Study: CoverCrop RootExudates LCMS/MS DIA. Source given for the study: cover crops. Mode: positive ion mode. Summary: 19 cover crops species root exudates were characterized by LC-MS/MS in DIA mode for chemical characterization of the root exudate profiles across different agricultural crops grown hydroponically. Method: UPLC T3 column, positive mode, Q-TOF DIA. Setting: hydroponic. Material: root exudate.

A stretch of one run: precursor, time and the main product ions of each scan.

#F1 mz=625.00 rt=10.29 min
[89.0598:97]
[133.0861:264]
[177.1121:140]
[291.2320:192]
[365.1463:116]
[371.1628:273]
[441.2631:78]
[463.2871:148]
[467.2046:89]
[485.2903:91]
[507.3224:269]
[527.2620:96]
[551.3535:515]
[552.3572:145]
[595.3810:999]
[596.3847:312]
[611.3556:91]
[617.4239:86]

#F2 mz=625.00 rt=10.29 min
[89.0598:133]
[133.0864:345]
[177.1120:176]
[291.2320:242]
[365.1454:132]
[371.1628:355]
[441.2638:125]
[463.2818:199]
[485.2901:151]
[507.3193:319]
[527.2624:112]
[529.3159:109]
[551.3519:500]
[552.3568:134]
[595.3810:999]
[596.3849:315]
[611.3565:89]
[617.4252:101]

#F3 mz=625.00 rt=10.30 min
[89.0598:168]
[133.0865:442]
[177.1124:240]
[291.2321:293]
[340.3943:248]
[365.1459:197]
[371.1633:474]
[441.2644:202]
[463.2808:293]
[485.2904:265]
[485.7915:133]
[507.3152:449]
[507.8053:127]
[529.3157:212]
[551.3499:569]
[552.3547:142]
[595.3804:999]
[596.3845:308]

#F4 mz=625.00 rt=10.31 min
[89.0599:217]
[133.0864:561]
[177.1125:296]
[291.2323:363]
[340.3940:607]
[365.1453:227]
[371.1630:585]
[441.2630:271]
[463.2791:438]
[485.2901:430]
[485.7916:217]
[507.3117:601]
[507.8046:208]
[529.3165:378]
[551.3459:707]
[573.3421:202]
[595.3787:999]
[596.3834:309]

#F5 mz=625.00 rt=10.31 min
[133.0866:581]
[177.1127:311]
[291.2326:378]
[340.3945:999]
[365.1463:258]
[371.1637:667]
[441.2647:350]
[463.2798:553]
[485.2910:573]
[485.7924:287]
[507.3094:720]
[507.8050:268]
[529.3170:489]
[529.8187:270]
[551.3431:772]
[573.3440:320]
[595.3779:932]
[596.3814:264]

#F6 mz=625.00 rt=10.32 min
[133.0863:430]
[177.1126:234]
[291.2322:263]
[340.3944:999]
[341.3981:226]
[365.1459:216]
[371.1632:525]
[441.2639:303]
[463.2797:505]
[485.2907:541]
[485.7928:260]
[507.3076:674]
[507.8048:254]
[529.3169:499]
[529.8177:250]
[551.3414:657]
[573.3430:300]
[595.3751:701]

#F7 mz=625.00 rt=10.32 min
[133.0866:410]
[291.2322:235]
[340.3941:999]
[341.3976:239]
[371.1631:519]
[441.2648:300]
[463.2788:503]
[485.2901:560]
[485.7917:287]
[487.2322:257]
[507.3066:666]
[507.8052:310]
[529.3164:530]
[529.8177:268]
[551.3384:644]
[551.8312:230]
[573.3420:322]
[595.3730:624]

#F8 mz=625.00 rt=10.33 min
[133.0868:380]
[340.3945:999]
[341.3978:237]
[371.1635:583]
[441.2655:283]
[463.2808:554]
[485.2905:580]
[485.7935:282]
[487.2324:405]
[507.3074:703]
[507.8050:310]
[529.3160:567]
[529.8187:296]
[551.3377:689]
[551.8320:270]
[573.3433:393]
[573.8447:230]
[595.3720:678]

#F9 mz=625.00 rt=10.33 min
[133.0870:390]
[340.3941:999]
[371.1629:602]
[385.2925:346]
[441.2649:256]
[463.2813:520]
[485.2900:592]
[485.7922:270]
[487.2318:575]
[507.3073:719]
[507.8048:283]
[529.3160:618]
[529.8176:331]
[551.3377:731]
[551.8307:275]
[573.3435:445]
[580.4730:372]
[595.3707:685]

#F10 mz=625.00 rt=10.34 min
[133.0864:373]
[340.3940:999]
[371.1625:687]
[385.2930:484]
[438.2866:320]
[463.2826:534]
[485.2899:500]
[487.2310:849]
[507.3081:766]
[507.8047:288]
[529.3158:623]
[529.8160:325]
[551.3373:783]
[551.8303:276]
[573.3420:432]
[580.4722:957]
[581.4753:382]
[595.3693:728]

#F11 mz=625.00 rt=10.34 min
[133.0864:247]
[279.0937:186]
[281.1906:173]
[299.2001:193]
[340.3935:564]
[371.1628:447]
[385.2921:426]
[438.2874:302]
[463.2870:360]
[485.2899:302]
[487.2306:708]
[507.3113:479]
[529.3154:326]
[551.3373:459]
[573.3418:246]
[580.4725:999]
[581.4754:363]
[595.3699:404]

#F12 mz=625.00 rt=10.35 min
[133.0867:217]
[279.0942:189]
[281.1900:211]
[340.3937:487]
[371.1624:445]
[385.2925:556]
[438.2869:381]
[463.2896:346]
[479.2635:248]
[485.2898:234]
[487.2313:925]
[507.3155:505]
[529.3153:263]
[551.3404:442]
[573.3429:222]
[580.4722:999]
[581.4756:383]
[595.3729:382]

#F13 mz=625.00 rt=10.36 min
[133.0858:216]
[201.0465:215]
[279.0937:232]
[281.1902:220]
[340.3940:423]
[371.1628:435]
[385.2918:690]
[438.2869:446]
[438.7876:222]
[463.2884:336]
[479.2628:368]
[487.2310:999]
[507.3184:498]
[529.3149:230]
[551.3452:488]
[580.4716:753]
[581.4745:296]
[595.3737:353]

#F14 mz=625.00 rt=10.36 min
[98.9616:190]
[201.0472:236]
[279.0936:258]
[281.1904:251]
[340.3936:325]
[371.1628:386]
[385.2921:782]
[438.2867:559]
[438.7886:270]
[479.2631:464]
[487.2311:999]
[488.2347:188]
[503.2053:212]
[507.3223:468]
[533.3458:193]
[551.3492:491]
[580.4722:467]
[595.3765:376]

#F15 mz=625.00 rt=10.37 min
[201.0467:270]
[279.0937:253]
[281.1900:246]
[340.3949:325]
[371.1624:380]
[385.2919:974]
[399.2731:229]
[438.2873:668]
[438.7886:292]
[463.2990:210]
[479.2628:508]
[487.2313:999]
[503.2062:207]
[507.3215:468]
[533.3480:235]
[551.3514:572]
[580.4725:235]
[595.3788:457]

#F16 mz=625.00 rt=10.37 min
[98.9613:203]
[201.0474:264]
[279.0933:244]
[340.3936:246]
[341.2661:185]
[371.1628:336]
[385.2923:999]
[386.2949:203]
[399.2734:183]
[438.2869:713]
[438.7891:331]
[479.2633:468]
[487.2309:848]
[503.2056:193]
[507.3251:341]
[533.3460:240]
[551.3520:519]
[595.3793:482]

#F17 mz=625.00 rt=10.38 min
[98.9619:210]
[133.0863:189]
[201.0471:278]
[211.1119:180]
[279.0939:245]
[340.3945:198]
[341.2661:167]
[371.1624:280]
[385.2921:999]
[386.2953:194]
[438.2872:784]
[438.7897:345]
[479.2626:349]
[487.2311:727]
[507.3249:329]
[533.3466:246]
[551.3526:454]
[595.3801:560]

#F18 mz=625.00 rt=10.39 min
[98.9615:258]
[133.0863:246]
[186.1855:486]
[201.0464:307]
[279.0932:280]
[355.2818:273]
[371.1626:283]
[385.2920:999]
[429.3181:515]
[438.2867:987]
[438.7878:470]
[455.2395:278]
[479.2629:239]
[487.2316:570]
[507.3254:293]
[533.3445:306]
[551.3524:419]
[595.3806:593]

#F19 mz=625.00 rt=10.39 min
[98.9619:274]
[186.1858:602]
[201.0466:294]
[279.0935:292]
[355.2808:267]
[371.1628:252]
[385.2923:875]
[429.3185:825]
[438.2866:999]
[438.7882:430]
[443.2988:266]
[455.2402:358]
[487.2315:431]
[495.2916:268]
[507.3255:264]
[533.3459:294]
[551.3518:385]
[595.3800:552]

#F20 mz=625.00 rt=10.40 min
[98.9615:249]
[186.1853:528]
[201.0464:302]
[279.0935:299]
[355.2819:277]
[385.2919:788]
[429.3177:999]
[430.3207:249]
[438.2863:919]
[438.7890:452]
[443.2982:332]
[455.2398:439]
[487.2323:276]
[495.2935:286]
[533.3447:326]
[551.3522:361]
[595.3796:443]
[606.4293:268]

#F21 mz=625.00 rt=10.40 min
[133.0870:217]
[186.1854:323]
[201.0463:230]
[279.0940:247]
[355.2813:213]
[385.2924:674]
[429.3184:999]
[430.3211:228]
[438.2864:821]
[438.7884:375]
[443.3012:313]
[455.2404:351]
[495.2924:238]
[533.3448:258]
[551.3536:264]
[595.3790:315]
[606.4300:668]
[607.4327:275]

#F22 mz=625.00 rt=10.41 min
[98.9616:155]
[133.0867:162]
[201.0468:202]
[211.1127:162]
[279.0938:192]
[385.2920:462]
[429.3180:749]
[430.3213:189]
[438.2859:542]
[438.7887:278]
[443.3023:204]
[455.2411:185]
[473.3441:253]
[533.3447:196]
[551.3530:175]
[595.3789:233]
[606.4301:999]
[607.4334:432]

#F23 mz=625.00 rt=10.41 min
[98.9617:121]
[133.0864:114]
[201.0465:153]
[211.1116:116]
[279.0936:155]
[385.2920:334]
[429.3181:547]
[430.3211:132]
[438.2869:423]
[438.7873:177]
[443.3001:102]
[473.3442:263]
[495.2939:95]
[533.3455:141]
[551.3515:128]
[595.3784:158]
[606.4300:999]
[607.4334:451]

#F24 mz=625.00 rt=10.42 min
[98.9618:120]
[133.0862:102]
[201.0460:125]
[211.1116:119]
[279.0934:133]
[385.2917:263]
[429.3183:511]
[430.3210:111]
[438.2867:392]
[438.7880:175]
[443.3319:111]
[473.3452:363]
[507.3213:105]
[533.3458:139]
[551.3511:107]
[595.3786:129]
[606.4300:999]
[607.4341:438]

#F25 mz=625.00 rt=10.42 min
[98.9616:148]
[201.0467:163]
[211.1114:161]
[279.0934:154]
[385.2918:279]
[399.3076:135]
[429.3181:637]
[430.3211:140]
[438.2865:409]
[438.7883:205]
[443.3294:169]
[473.3439:480]
[487.3254:182]
[517.3697:167]
[533.3463:166]
[595.3782:144]
[606.4302:999]
[607.4332:431]

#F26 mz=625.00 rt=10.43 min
[201.0462:226]
[211.1123:279]
[279.0939:234]
[309.2038:255]
[385.2918:361]
[399.3080:231]
[429.3184:999]
[430.3206:219]
[438.2867:614]
[438.7888:286]
[443.3322:235]
[473.3441:772]
[487.3265:307]
[517.3700:374]
[533.3470:276]
[561.3970:227]
[606.4304:935]
[607.4337:443]

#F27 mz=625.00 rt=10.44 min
[201.0470:255]
[211.1120:269]
[279.0934:235]
[309.2036:297]
[385.2929:310]
[395.1839:254]
[399.3098:268]
[429.3185:999]
[430.3195:226]
[438.2872:566]
[438.7888:242]
[443.3313:264]
[473.3443:732]
[517.3705:459]
[533.3480:233]
[561.3973:295]
[606.4295:539]
[607.4327:221]

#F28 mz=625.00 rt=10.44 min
[133.0877:232]
[201.0467:247]
[211.1121:351]
[279.0939:255]
[309.2039:369]
[385.2920:241]
[395.1841:318]
[399.3066:287]
[429.3186:999]
[430.3208:234]
[438.2866:524]
[438.7898:253]
[443.3323:307]
[473.3446:815]
[517.3705:536]
[533.3475:249]
[561.3972:378]
[606.4297:354]

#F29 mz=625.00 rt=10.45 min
[201.0466:296]
[211.1118:468]
[279.0935:298]
[297.2407:268]
[309.2039:354]
[355.2816:262]
[395.1842:396]
[399.3074:332]
[425.2147:361]
[429.3187:999]
[438.2882:518]
[443.3325:320]
[455.2412:317]
[473.3446:904]
[517.3704:594]
[531.3683:342]
[533.3488:280]
[561.3976:459]

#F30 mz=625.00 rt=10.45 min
[201.0469:310]
[211.1119:668]
[279.0944:284]
[297.2401:288]
[309.2034:282]
[355.2826:279]
[395.1836:421]
[399.3082:367]
[425.2147:833]
[429.3185:999]
[438.2868:556]
[443.3328:407]
[455.2408:436]
[473.3444:982]
[517.3707:620]
[533.3474:296]
[561.3972:569]
[605.4230:325]

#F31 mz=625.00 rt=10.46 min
[133.0870:193]
[211.1120:611]
[279.0938:183]
[355.2827:184]
[365.1931:221]
[395.1839:291]
[399.3080:228]
[425.2154:999]
[426.2179:206]
[429.3181:521]
[438.2875:314]
[443.3336:282]
[455.2405:332]
[473.3446:647]
[487.3592:191]
[517.3699:421]
[561.3962:347]
[605.4224:232]

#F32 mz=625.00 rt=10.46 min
[196.1326:139]
[201.0462:132]
[211.1120:511]
[279.0938:137]
[365.1928:225]
[395.1835:193]
[399.3075:152]
[425.2143:999]
[426.2188:215]
[429.3185:289]
[438.2876:184]
[443.3336:199]
[455.2406:259]
[473.3437:392]
[487.3597:145]
[517.3705:280]
[561.3959:220]
[605.4229:158]

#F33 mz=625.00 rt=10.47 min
[196.1330:156]
[211.1121:452]
[341.2664:108]
[365.1928:225]
[395.1835:149]
[399.3076:122]
[425.2146:999]
[426.2186:201]
[429.3181:204]
[438.2867:143]
[443.3333:174]
[455.2404:261]
[473.3445:290]
[487.3589:112]
[517.3702:239]
[531.3822:99]
[561.3965:175]
[605.4231:141]

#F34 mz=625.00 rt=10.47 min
[196.1327:166]
[211.1121:436]
[279.0934:105]
[341.2660:215]
[365.1937:223]
[395.1837:143]
[399.3080:139]
[425.2145:999]
[426.2177:196]
[429.3187:165]
[438.2870:130]
[443.3335:183]
[455.2405:286]
[473.3443:253]
[487.3594:135]
[517.3702:234]
[561.3967:180]
[605.4225:133]

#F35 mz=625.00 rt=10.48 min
[133.0870:127]
[196.1334:224]
[211.1118:440]
[341.2662:502]
[365.1932:223]
[395.1840:150]
[399.3069:156]
[425.2141:999]
[426.2179:193]
[429.3177:168]
[438.2866:146]
[443.3333:226]
[455.2401:400]
[473.3440:259]
[487.3597:191]
[517.3702:265]
[561.3966:237]
[605.4227:169]

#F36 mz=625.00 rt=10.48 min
[196.1330:273]
[211.1121:435]
[341.2660:999]
[342.2697:196]
[365.1932:200]
[395.1838:170]
[399.3083:253]
[425.2142:855]
[429.3182:201]
[438.2874:171]
[443.3336:298]
[455.2405:575]
[473.3441:285]
[487.3599:261]
[517.3703:317]
[531.3838:187]
[561.3959:295]
[605.4232:207]

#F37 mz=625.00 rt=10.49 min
[133.0866:112]
[196.1334:198]
[211.1122:228]
[341.2668:999]
[342.2704:188]
[399.3076:180]
[425.2148:335]
[429.3181:148]
[438.2885:114]
[443.3339:227]
[455.2404:386]
[473.3442:185]
[487.3599:219]
[517.3711:202]
[531.3856:162]
[561.3974:214]
[575.4102:124]
[605.4231:162]

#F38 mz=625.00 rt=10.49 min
[196.1332:158]
[201.0471:107]
[211.1122:131]
[279.0930:111]
[341.2663:999]
[342.2699:191]
[399.3081:165]
[425.2153:139]
[429.3193:127]
[443.3340:227]
[455.2409:331]
[473.3445:141]
[487.3600:201]
[517.3709:169]
[531.3860:170]
[561.3960:179]
[575.4117:133]
[605.4219:156]

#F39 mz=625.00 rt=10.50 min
[196.1330:178]
[201.0469:138]
[279.0932:138]
[341.2661:999]
[342.2698:179]
[385.2915:196]
[399.3082:187]
[429.3184:140]
[443.3335:286]
[455.2403:309]
[473.3440:147]
[487.3595:242]
[517.3707:161]
[531.3845:192]
[561.3962:173]
[575.4102:169]
[605.4233:162]
[619.4369:129]

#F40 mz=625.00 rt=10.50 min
[196.1330:207]
[201.0475:168]
[279.0931:163]
[341.2661:999]
[342.2696:168]
[385.2918:547]
[399.3080:225]
[429.3177:198]
[443.3341:396]
[455.2404:317]
[473.3445:181]
[487.3606:353]
[517.3701:175]
[531.3860:290]
[561.3970:194]
[575.4107:241]
[605.4217:188]
[619.4362:187]

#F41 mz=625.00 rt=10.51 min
[196.1331:229]
[201.0470:151]
[211.1122:152]
[214.1440:165]
[279.0934:144]
[341.2659:571]
[376.3183:167]
[385.2918:999]
[386.2957:218]
[399.3075:190]
[429.3177:207]
[443.3336:392]
[455.2401:239]
[487.3599:331]
[531.3859:270]
[575.4117:230]
[605.4227:158]
[619.4351:196]

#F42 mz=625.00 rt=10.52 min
[196.1334:165]
[211.1116:90]
[214.1440:136]
[281.1895:91]
[341.2664:167]
[376.3183:111]
[385.2924:999]
[386.2957:197]
[399.3083:109]
[429.3173:140]
[443.3342:212]
[455.2402:94]
[487.3596:192]
[531.2589:111]
[531.3861:156]
[563.3311:93]
[575.4104:130]
[619.4362:116]

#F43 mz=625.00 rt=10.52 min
[196.1331:147]
[201.0463:60]
[211.1123:77]
[214.1441:122]
[279.0939:58]
[281.1896:72]
[376.3181:86]
[385.2921:999]
[386.2956:206]
[399.3084:69]
[429.3182:152]
[443.3338:136]
[487.3599:131]
[531.2581:87]
[531.3856:108]
[563.3302:68]
[575.4113:97]
[619.4373:80]

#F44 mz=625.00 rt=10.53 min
[133.0857:45]
[196.1331:134]
[211.1113:63]
[214.1438:124]
[281.1902:62]
[355.2809:46]
[376.3177:56]
[385.2917:999]
[386.2957:209]
[399.3077:54]
[429.3180:221]
[430.3221:54]
[443.3338:105]
[487.3594:109]
[531.2572:86]
[531.3847:84]
[575.4119:77]
[619.4369:69]

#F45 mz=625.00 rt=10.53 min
[196.1335:138]
[211.1120:64]
[214.1439:128]
[281.1903:66]
[355.2821:46]
[376.3190:43]
[385.2921:999]
[386.2957:202]
[399.3086:51]
[429.3182:400]
[430.3218:90]
[443.3344:87]
[473.3430:42]
[487.3593:102]
[531.2579:103]
[531.3856:82]
[575.4118:73]
[619.4379:62]

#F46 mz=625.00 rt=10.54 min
[133.0867:56]
[196.1330:167]
[211.1115:78]
[214.1439:155]
[281.1907:72]
[355.2817:56]
[385.2917:999]
[386.2954:212]
[399.3082:61]
[429.3183:833]
[430.3218:196]
[443.3334:96]
[473.3429:87]
[487.3596:113]
[531.2567:135]
[531.3845:106]
[575.4114:94]
[619.4377:78]

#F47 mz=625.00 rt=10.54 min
[133.0867:45]
[196.1330:110]
[211.1117:53]
[214.1441:103]
[281.1895:43]
[355.2818:42]
[385.2920:552]
[386.2953:111]
[399.3085:45]
[429.3183:999]
[430.3221:223]
[443.3336:71]
[473.3437:133]
[487.3597:80]
[531.2579:127]
[531.3845:81]
[575.4106:76]
[619.4375:64]

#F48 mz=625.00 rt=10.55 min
[133.0865:38]
[196.1330:65]
[211.1115:40]
[214.1441:63]
[283.2052:40]
[385.2923:255]
[386.2956:51]
[429.3185:999]
[429.5282:37]
[430.3217:227]
[443.3333:50]
[473.3443:202]
[474.3475:51]
[487.3599:59]
[531.2569:107]
[531.3845:57]
[575.4113:58]
[619.4385:47]

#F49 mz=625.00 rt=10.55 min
[133.0865:37]
[196.1328:40]
[211.1119:32]
[214.1442:36]
[283.2055:81]
[385.2919:114]
[429.3181:999]
[429.5279:38]
[430.3219:232]
[443.3343:47]
[473.3445:354]
[474.3482:89]
[487.3595:48]
[517.3704:54]
[531.2568:108]
[531.3844:48]
[575.4115:50]
[619.4374:46]

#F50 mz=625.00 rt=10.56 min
[133.0867:43]
[283.2053:190]
[284.2094:41]
[385.2918:55]
[399.3081:36]
[429.3184:999]
[429.5282:37]
[430.3218:225]
[443.3335:49]
[473.3444:631]
[474.3483:153]
[487.3600:52]
[517.3709:123]
[518.3736:33]
[531.2569:147]
[531.3842:49]
[575.4120:53]
[619.4380:50]

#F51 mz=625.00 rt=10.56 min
[133.0869:64]
[283.2055:393]
[284.2091:86]
[429.3181:896]
[430.3218:203]
[443.3334:57]
[473.3442:999]
[474.3479:250]
[475.3496:39]
[487.3598:54]
[517.3705:290]
[518.3742:75]
[531.2570:218]
[531.3842:50]
[532.2604:44]
[561.3965:72]
[575.4108:54]
[619.4377:52]

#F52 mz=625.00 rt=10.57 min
[133.0876:62]
[283.2057:486]
[284.2097:106]
[429.3183:484]
[430.3222:110]
[443.3337:47]
[473.3446:999]
[474.3482:250]
[487.3598:51]
[517.3705:457]
[518.3741:121]
[531.2573:232]
[532.2607:48]
[561.3964:145]
[562.3998:42]
[575.4120:44]
[605.4230:47]
[619.4371:41]

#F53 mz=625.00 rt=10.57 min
[89.0599:45]
[133.0878:76]
[283.2057:621]
[284.2095:134]
[429.3185:299]
[430.3220:63]
[443.3340:50]
[473.3448:999]
[474.3484:250]
[487.3610:51]
[517.3709:730]
[518.3741:192]
[531.2575:261]
[532.2609:56]
[533.3448:46]
[561.3970:303]
[562.4000:88]
[605.4235:114]

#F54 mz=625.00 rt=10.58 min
[89.0599:58]
[133.0874:101]
[283.2059:688]
[284.2097:149]
[429.3187:190]
[443.3343:56]
[473.3447:860]
[474.3485:206]
[487.3589:55]
[517.3708:999]
[518.3748:260]
[531.2573:256]
[532.2606:55]
[533.3456:64]
[561.3970:571]
[562.3998:169]
[605.4231:258]
[606.4265:84]

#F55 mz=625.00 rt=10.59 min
[89.0600:64]
[133.0869:118]
[177.1121:54]
[283.2057:567]
[284.2094:123]
[429.3181:108]
[473.3442:530]
[474.3479:127]
[487.3594:58]
[517.3705:999]
[518.3741:265]
[531.2573:198]
[533.3444:63]
[561.3965:810]
[562.3996:236]
[577.3702:61]
[605.4228:458]
[606.4260:148]

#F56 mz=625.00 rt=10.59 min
[89.0601:83]
[133.0867:137]
[177.1125:70]
[283.2057:422]
[284.2095:86]
[429.3181:73]
[473.3447:301]
[474.3482:70]
[487.3600:65]
[517.3708:888]
[518.3741:231]
[531.2582:133]
[561.3970:999]
[562.3999:289]
[577.3709:76]
[605.4229:717]
[606.4266:227]
[621.3976:70]

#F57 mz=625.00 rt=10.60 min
[89.0598:88]
[133.0866:169]
[177.1122:81]
[283.2059:254]
[443.3339:61]
[473.3442:148]
[487.3604:67]
[517.3708:628]
[518.3737:167]
[531.2582:85]
[531.3859:59]
[561.3969:999]
[562.3998:287]
[577.3704:77]
[605.4230:922]
[606.4266:287]
[607.4285:62]
[621.3981:86]

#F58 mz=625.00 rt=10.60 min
[89.0598:100]
[133.0863:180]
[177.1123:96]
[283.2057:129]
[443.3343:67]
[473.3442:72]
[487.3601:75]
[517.3708:379]
[518.3730:101]
[531.2579:57]
[531.3860:67]
[561.3973:859]
[562.3998:244]
[577.3712:72]
[605.4232:999]
[606.4271:312]
[607.4301:67]
[621.3979:94]

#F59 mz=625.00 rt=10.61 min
[89.0602:109]
[133.0865:200]
[177.1125:102]
[211.1122:77]
[283.2055:68]
[443.3341:82]
[487.3603:94]
[490.3115:59]
[517.3715:226]
[531.3866:80]
[561.3975:655]
[562.4006:187]
[575.4133:76]
[605.4238:999]
[606.4276:307]
[607.4281:63]
[619.4390:70]
[621.3987:92]

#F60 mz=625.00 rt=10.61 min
[89.0601:133]
[133.0864:254]
[177.1127:132]
[211.1128:128]
[443.3340:133]
[446.2846:94]
[468.2976:97]
[487.3603:128]
[490.3120:98]
[517.3707:147]
[531.3869:125]
[561.3978:532]
[562.4001:154]
[575.4138:116]
[605.4240:999]
[606.4270:313]
[619.4392:98]
[621.3981:105]

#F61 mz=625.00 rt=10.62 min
[89.0602:182]
[133.0866:356]
[177.1128:183]
[211.1120:211]
[380.2580:133]
[443.3337:219]
[446.2851:160]
[468.2981:174]
[487.3599:241]
[490.3114:166]
[517.3713:127]
[531.3865:222]
[561.3969:450]
[575.4128:212]
[605.4236:999]
[606.4270:320]
[619.4388:190]
[621.3987:137]

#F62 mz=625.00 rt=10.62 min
[89.0601:258]
[133.0870:529]
[177.1128:286]
[201.0471:250]
[211.1122:387]
[279.0942:255]
[443.3346:499]
[446.2851:287]
[468.2991:288]
[487.3604:526]
[490.3112:278]
[531.3868:459]
[561.3980:400]
[575.4127:449]
[605.4233:999]
[606.4258:307]
[619.4392:413]
[621.4004:241]

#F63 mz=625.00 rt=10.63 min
[98.9612:366]
[133.0865:674]
[201.0464:535]
[211.1118:595]
[279.0938:535]
[355.2824:390]
[399.3081:435]
[441.2828:469]
[443.3339:827]
[487.3601:999]
[517.2905:402]
[531.3863:875]
[533.3452:380]
[575.4128:825]
[577.3742:371]
[605.4226:807]
[619.4393:842]
[621.3994:419]

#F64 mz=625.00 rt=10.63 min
[98.9618:467]
[133.0864:534]
[201.0469:522]
[211.1118:484]
[279.0940:480]
[355.2821:360]
[399.3074:430]
[441.2837:550]
[443.3348:816]
[487.3598:999]
[531.3859:902]
[533.3454:484]
[575.4116:869]
[577.3733:471]
[599.3857:386]
[605.4222:412]
[619.4391:882]
[621.3995:413]

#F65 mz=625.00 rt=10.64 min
[98.9620:483]
[133.0874:528]
[201.0473:614]
[211.1119:481]
[279.0934:554]
[385.1791:367]
[399.3078:434]
[441.2830:576]
[443.3332:740]
[487.3604:999]
[531.3859:964]
[533.3461:467]
[555.3596:433]
[575.4133:969]
[577.3743:519]
[599.3853:410]
[619.4372:807]
[621.4003:484]

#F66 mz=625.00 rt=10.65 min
[98.9620:442]
[133.0874:454]
[201.0468:637]
[211.1122:492]
[279.0942:696]
[399.3086:467]
[441.2834:431]
[443.3340:753]
[487.3602:939]
[507.2723:999]
[531.3862:939]
[533.3474:543]
[555.3604:503]
[575.4125:939]
[577.3715:577]
[599.3863:462]
[619.4379:896]
[621.3992:566]

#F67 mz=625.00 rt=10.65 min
[98.9620:294]
[201.0462:356]
[211.1115:299]
[279.0940:406]
[443.3335:399]
[466.2209:363]
[487.3599:519]
[507.2715:999]
[508.2756:281]
[508.4517:334]
[531.3864:532]
[533.3461:349]
[555.3596:341]
[575.4123:554]
[577.3743:366]
[599.3847:321]
[619.4383:543]
[621.3994:336]

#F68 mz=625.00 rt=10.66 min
[98.9620:202]
[201.0470:262]
[279.0939:230]
[443.3334:243]
[466.2212:333]
[487.3605:309]
[507.2718:999]
[508.2751:288]
[508.4528:262]
[511.3345:205]
[531.3867:340]
[533.3455:231]
[555.3605:199]
[575.4124:355]
[577.3736:247]
[599.3867:226]
[619.4393:351]
[621.4001:215]

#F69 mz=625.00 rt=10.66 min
[69.9939:221]
[98.9619:370]
[201.0466:216]
[279.0939:245]
[443.3336:211]
[466.2225:392]
[487.3617:274]
[507.2730:999]
[508.2768:289]
[511.3337:216]
[531.3878:261]
[533.3477:273]
[555.3615:276]
[575.2861:205]
[575.4127:259]
[577.3745:232]
[599.3879:210]
[619.4396:254]

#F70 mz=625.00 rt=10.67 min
[201.0465:255]
[211.1125:204]
[279.0935:235]
[404.2480:225]
[443.3340:223]
[466.2210:491]
[487.3600:275]
[507.2723:999]
[508.2762:277]
[511.3340:234]
[531.3859:259]
[533.3475:264]
[555.3582:234]
[575.2845:338]
[575.4116:278]
[577.3726:254]
[619.4388:312]
[621.4017:215]

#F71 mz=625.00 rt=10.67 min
[98.9620:294]
[201.0467:402]
[211.1116:304]
[279.0944:393]
[355.2817:296]
[404.2466:334]
[466.2205:824]
[487.3593:380]
[507.2722:999]
[511.3332:371]
[531.3855:330]
[533.3461:393]
[555.3589:343]
[575.2830:676]
[575.4108:359]
[577.3732:389]
[619.4376:365]
[621.3994:323]

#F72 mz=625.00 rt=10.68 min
[201.0468:383]
[279.0939:400]
[355.2822:422]
[404.2468:419]
[441.2649:323]
[466.2205:999]
[473.3450:312]
[487.3592:389]
[507.2719:550]
[511.3344:403]
[531.3861:333]
[533.3461:440]
[555.3591:389]
[575.2842:996]
[575.4123:372]
[577.3730:394]
[599.3853:319]
[619.4376:329]

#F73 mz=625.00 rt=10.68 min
[98.9617:268]
[201.0473:333]
[279.0941:289]
[355.2819:426]
[404.2462:429]
[441.2648:444]
[466.2208:871]
[473.3444:321]
[487.3581:309]
[511.3344:334]
[531.3855:260]
[533.3466:383]
[555.3592:375]
[575.2838:999]
[575.4113:270]
[577.3735:330]
[619.4386:289]
[621.4010:269]

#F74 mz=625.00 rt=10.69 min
[98.9615:195]
[201.0472:242]
[279.0941:264]
[355.2822:402]
[404.2471:343]
[441.2648:531]
[466.2213:750]
[473.3441:291]
[511.3336:287]
[533.3471:274]
[555.3593:256]
[562.3683:201]
[575.2837:999]
[575.4121:228]
[576.2876:225]
[577.3729:244]
[619.4377:195]
[621.3994:200]
